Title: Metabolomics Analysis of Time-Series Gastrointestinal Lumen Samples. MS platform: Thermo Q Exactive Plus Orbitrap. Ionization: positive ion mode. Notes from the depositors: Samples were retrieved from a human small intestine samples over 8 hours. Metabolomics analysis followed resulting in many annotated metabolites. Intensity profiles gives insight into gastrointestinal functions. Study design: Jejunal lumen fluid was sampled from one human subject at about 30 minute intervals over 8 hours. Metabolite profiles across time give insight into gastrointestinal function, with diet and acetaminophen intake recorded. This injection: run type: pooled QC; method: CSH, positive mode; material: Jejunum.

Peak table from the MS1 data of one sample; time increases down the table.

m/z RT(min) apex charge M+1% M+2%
916.5314 5.10 2.6e5 - - -
196.1817 5.10 1.7e5 - - -
796.5295 5.11 4.8e5 - - -
830.5702 5.11 3.3e5 1 63 -
214.0714 5.11 3.2e5 - - -
828.5559 5.11 1.5e5 - - -
803.5478 5.11 1.5e5 - - -
817.6296 5.11 1.5e5 - - -
769.5611 5.11 3.4e5 2 119 -
838.5130 5.11 2.6e5 1 46 50
160.0150 5.11 1.4e5 - - -
798.5360 5.12 2.8e5 - - -
865.5280 5.12 2.1e5 - - -
1097.8689 5.13 8.0e5 2 117 -
755.5501 5.13 5.9e5 1 50 49
781.0563 5.13 4.8e5 1 31 -
816.6266 5.13 3.2e5 - - -
1173.3451 5.13 2.6e5 2 72 -
758.9707 5.13 2.4e5 - - -
802.5501 5.13 2.3e5 - - -
1147.8406 5.13 1.9e5 2 131 -
179.4000 5.14 1.0e6 - - -
1475.1585 5.14 1.0e6 1 88 56
189.6451 5.14 9.2e5 - - -
1434.1780 5.14 7.5e5 1 88 55
179.6457 5.14 7.1e5 - - -
1516.1369 5.14 6.9e5 1 78 54
189.8904 5.14 6.3e5 - - -
749.0754 5.14 5.7e5 2 70 -
1538.1196 5.14 5.4e5 1 115 57
802.6094 5.14 5.3e5 1 37 -
1138.8481 5.14 5.2e5 2 133 -
179.6508 5.14 4.7e5 - - -
717.2420 5.14 4.3e5 - - -
189.8958 5.14 4.1e5 - - -
1497.6414 5.14 3.1e5 1 85 -
720.5570 5.14 3.1e5 - - -
758.1906 5.14 3.0e5 - - -
1186.8488 5.14 2.8e5 - - -
1149.3451 5.14 2.5e5 - - -
